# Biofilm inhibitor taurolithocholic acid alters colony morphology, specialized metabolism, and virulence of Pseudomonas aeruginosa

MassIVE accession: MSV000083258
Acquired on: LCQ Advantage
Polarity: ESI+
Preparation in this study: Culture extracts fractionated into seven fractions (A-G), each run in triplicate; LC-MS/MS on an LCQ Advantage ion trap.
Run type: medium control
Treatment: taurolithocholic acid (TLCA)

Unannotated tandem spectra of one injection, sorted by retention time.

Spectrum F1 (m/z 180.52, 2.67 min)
mz,intensity
105.77,5
108.13,10
111.66,8
120.78,11
122.80,14
124.62,10
138.69,6
148.65,34
152.69,30
162.75,100
165.60,12
180.62,14

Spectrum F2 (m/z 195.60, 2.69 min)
mz,intensity
72.87,15
99.45,6
106.63,14
132.70,26
148.54,13
157.24,9
162.69,64
163.53,74
166.66,48
167.84,13
176.99,41
180.17,100
181.41,89

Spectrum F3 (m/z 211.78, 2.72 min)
mz,intensity
86.11,9
122.96,15
126.88,6
140.76,21
148.80,100
150.00,41
156.72,16
165.64,15
166.52,15
167.24,6
168.42,8
171.77,7
174.93,17
182.68,8
184.09,14
192.86,29
193.66,12
194.69,20
197.40,18
211.47,8

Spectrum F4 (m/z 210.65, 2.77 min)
mz,intensity
112.61,9
126.37,18
148.85,100
149.95,8
163.44,15
164.36,8
166.88,54
174.74,26
177.92,17
179.21,7
182.69,7
191.53,10
192.62,38
195.34,26
210.83,50

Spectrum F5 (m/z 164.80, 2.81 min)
mz,intensity
58.72,4
104.69,8
105.69,7
108.73,5
119.87,10
120.59,13
131.59,8
132.68,41
135.96,15
136.96,5
146.82,21
150.36,100
165.11,19

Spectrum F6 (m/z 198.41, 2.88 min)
mz,intensity
104.74,61
110.85,36
113.88,23
148.66,13
161.22,14
162.32,48
165.59,56
166.56,15
169.67,5
179.00,11
179.60,43
180.34,12
180.94,19
181.56,26
198.15,100

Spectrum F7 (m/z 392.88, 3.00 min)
mz,intensity
148.86,100
149.91,60
150.65,4
166.70,36
167.54,21
259.84,9
260.69,16
261.47,34
278.66,45
279.66,88
280.68,10

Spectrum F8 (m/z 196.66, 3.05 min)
mz,intensity
112.91,16
136.81,5
142.86,13
163.58,100
164.43,10
168.77,13
177.94,10
178.87,23
180.66,15
181.54,71
183.49,5
196.58,17

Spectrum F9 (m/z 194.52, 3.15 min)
mz,intensity
93.85,7
94.87,13
132.85,6
148.77,6
161.59,100
162.82,9
166.82,45
176.64,45
178.66,27
179.55,64
194.87,8

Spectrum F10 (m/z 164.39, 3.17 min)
mz,intensity
92.64,4
104.26,4
117.82,12
118.65,7
119.59,11
120.67,10
131.48,21
132.55,55
133.59,24
135.81,6
146.73,8
149.55,100
150.62,59
164.78,14

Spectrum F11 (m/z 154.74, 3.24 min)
mz,intensity
94.87,46
98.53,16
107.69,8
108.97,21
112.74,27
122.46,37
126.74,97
136.85,100
140.06,31
154.73,24

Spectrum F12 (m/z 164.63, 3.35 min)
mz,intensity
104.79,30
106.04,12
117.50,5
119.54,11
122.75,6
131.62,19
132.79,18
133.57,41
135.38,9
149.55,66
150.49,100
164.91,17

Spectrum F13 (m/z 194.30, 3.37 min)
mz,intensity
132.77,8
144.08,6
161.67,28
162.82,6
165.63,5
166.77,4
175.51,13
176.57,20
179.51,100
194.15,6

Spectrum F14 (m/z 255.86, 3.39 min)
mz,intensity
140.63,7
142.78,5
166.82,19
196.56,8
208.93,10
213.36,11
220.21,29
220.85,57
226.47,15
236.84,17
238.86,100
252.00,4
255.70,14

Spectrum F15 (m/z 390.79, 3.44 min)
mz,intensity
112.64,4
148.90,100
166.65,52
259.80,5
260.47,15
278.01,5
278.70,66

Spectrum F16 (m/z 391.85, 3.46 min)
mz,intensity
112.54,5
148.91,100
166.68,64
260.43,27
278.61,92

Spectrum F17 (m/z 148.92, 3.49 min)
mz,intensity
70.69,5
73.85,13
112.62,5
115.75,9
116.51,90
121.00,16
121.63,9
130.75,19
134.46,100
138.40,26
148.82,27

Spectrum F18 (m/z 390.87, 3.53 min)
mz,intensity
112.56,5
148.89,100
166.66,61
260.36,22
277.90,4
278.66,77

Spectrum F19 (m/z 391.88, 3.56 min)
mz,intensity
148.88,100
166.65,42
260.31,32
278.60,84

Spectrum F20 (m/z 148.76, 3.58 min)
mz,intensity
72.80,9
104.88,15
106.63,5
116.51,100
120.72,18
129.65,8
130.63,12
133.24,6
134.46,97
138.58,20
148.71,37

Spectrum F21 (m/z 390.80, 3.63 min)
mz,intensity
148.91,100
166.66,51
260.57,7
278.61,69

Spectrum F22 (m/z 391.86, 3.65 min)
mz,intensity
148.89,100
166.67,41
259.98,14
260.63,13
278.63,70

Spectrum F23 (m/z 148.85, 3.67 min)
mz,intensity
45.70,5
68.71,11
104.81,11
106.65,10
116.50,100
120.56,8
129.78,9
130.62,30
134.30,67
134.91,5
137.59,6
138.46,14
148.87,29

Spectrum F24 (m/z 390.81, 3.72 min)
mz,intensity
148.89,100
166.68,52
260.34,16
278.64,75

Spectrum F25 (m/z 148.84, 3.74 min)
mz,intensity
84.57,6
93.82,6
101.48,5
104.78,4
115.49,8
116.69,100
120.75,5
125.37,14
134.43,58
148.91,41

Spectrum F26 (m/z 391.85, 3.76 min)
mz,intensity
112.59,5
148.92,100
166.66,56
260.31,27
278.62,88

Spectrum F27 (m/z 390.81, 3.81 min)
mz,intensity
148.88,100
166.69,39
260.35,13
278.66,68

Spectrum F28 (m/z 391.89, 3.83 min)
mz,intensity
148.90,100
166.66,43
260.36,31
278.65,84

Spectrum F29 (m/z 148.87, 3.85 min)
mz,intensity
70.73,5
105.67,8
115.77,9
116.55,85
129.71,10
130.79,14
131.57,4
134.38,100
138.41,14
148.98,49

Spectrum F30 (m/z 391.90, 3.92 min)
mz,intensity
148.89,100
166.66,44
180.74,4
259.49,8
260.42,24
278.68,92
279.86,5

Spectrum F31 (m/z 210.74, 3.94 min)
mz,intensity
85.74,7
96.49,4
126.87,5
138.79,9
148.07,6
148.82,100
149.66,7
153.53,8
163.82,5
166.10,8
166.81,41
168.37,11
174.76,7
177.54,7
178.47,4
182.82,38
192.61,38
196.76,5
211.06,6

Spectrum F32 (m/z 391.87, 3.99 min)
mz,intensity
148.90,100
166.65,52
260.32,26
278.65,78

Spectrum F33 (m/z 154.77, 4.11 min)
mz,intensity
80.60,31
94.66,13
96.86,5
98.73,53
109.29,18
111.02,17
112.49,76
122.66,21
126.01,10
126.94,29
136.66,100
137.69,7
140.73,68
154.86,60

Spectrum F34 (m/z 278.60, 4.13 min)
mz,intensity
132.84,5
148.88,76
166.68,84
204.66,100
222.63,6
245.56,13

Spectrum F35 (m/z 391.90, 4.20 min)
mz,intensity
112.41,5
148.88,100
166.64,53
259.37,5
260.40,24
278.01,9
278.68,80

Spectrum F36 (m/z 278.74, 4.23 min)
mz,intensity
80.91,6
148.72,61
160.76,21
165.74,11
166.64,67
182.51,10
203.60,16
204.43,100
222.73,6
234.35,9
260.59,6

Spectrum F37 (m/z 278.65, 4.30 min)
mz,intensity
148.88,63
166.64,86
203.82,39
204.60,100
232.64,12
234.04,21
249.66,60
250.76,21
260.90,31
263.39,33
264.53,16
278.67,19

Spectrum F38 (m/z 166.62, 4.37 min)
mz,intensity
56.68,19
104.67,42
105.72,16
108.13,13
120.64,16
122.95,29
133.63,10
134.64,49
138.86,12
148.40,100
149.03,40
151.52,31
152.54,41
166.40,71

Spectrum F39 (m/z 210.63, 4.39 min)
mz,intensity
85.70,6
125.84,7
136.77,5
146.64,4
148.78,100
152.65,6
164.72,26
166.87,57
168.59,6
175.02,8
177.51,7
178.72,5
181.58,7
182.77,37
191.31,8
192.41,46
193.91,8
194.98,6
196.41,31

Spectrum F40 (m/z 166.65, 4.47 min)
mz,intensity
80.72,15
92.55,13
104.93,70
119.76,21
120.84,17
122.61,6
130.22,12
130.96,25
133.66,17
134.69,91
136.74,5
137.96,10
145.26,15
148.90,95
151.67,6
152.52,100
166.96,37

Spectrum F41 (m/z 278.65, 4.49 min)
mz,intensity
112.74,11
148.87,100
166.71,76
204.59,91
222.85,6
234.22,7
260.90,17
264.78,7

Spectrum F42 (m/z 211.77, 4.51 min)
mz,intensity
134.74,7
148.19,4
148.86,100
150.62,7
166.81,24
182.74,8
192.72,11
194.10,6
195.10,4
197.63,4
206.67,14

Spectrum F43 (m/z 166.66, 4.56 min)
mz,intensity
82.93,14
104.80,35
106.79,11
119.84,29
122.74,13
124.89,8
133.60,4
134.60,63
138.72,32
148.30,26
149.00,33
152.53,100
166.95,28

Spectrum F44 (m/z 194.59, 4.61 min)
mz,intensity
88.85,28
148.84,5
152.96,11
159.80,5
161.02,6
161.65,33
162.39,14
165.31,22
166.77,7
176.58,21
179.46,100

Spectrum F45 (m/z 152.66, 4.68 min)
mz,intensity
79.16,9
81.06,7
109.68,7
116.73,9
124.97,11
133.99,32
134.66,100
135.54,6

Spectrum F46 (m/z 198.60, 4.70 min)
mz,intensity
80.65,9
85.57,62
94.62,7
110.69,6
112.07,6
113.71,11
120.78,5
150.53,12
154.83,4
162.68,38
166.61,25
169.17,6
170.71,10
179.94,27
180.63,100
198.94,25

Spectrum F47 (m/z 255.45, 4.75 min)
mz,intensity
80.59,5
144.60,9
166.84,10
172.60,7
176.72,4
218.94,4
219.77,11
226.58,5
235.47,9
236.96,100
237.81,12
239.12,13
240.05,10
243.59,14

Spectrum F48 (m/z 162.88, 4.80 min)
mz,intensity
86.64,6
88.84,27
104.83,87
106.58,71
117.56,6
118.65,24
129.62,11
130.65,26
131.75,9
133.38,19
134.52,18
135.53,22
136.60,7
148.68,7
149.74,8
162.78,100

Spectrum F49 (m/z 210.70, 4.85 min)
mz,intensity
126.73,8
137.17,6
147.96,9
148.79,100
150.84,7
166.75,78
167.65,5
168.91,13
174.47,9
178.40,29
179.41,5
182.77,21
195.37,13
196.36,15
210.97,43

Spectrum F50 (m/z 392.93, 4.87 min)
mz,intensity
148.89,100
149.90,63
150.73,4
166.61,36
167.70,25
256.38,5
260.61,14
261.47,13
278.84,44
279.70,63
280.65,7

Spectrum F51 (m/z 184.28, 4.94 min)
mz,intensity
122.86,4
126.79,12
139.99,5
148.58,11
154.65,49
155.68,100
156.69,17
166.73,39
169.37,7
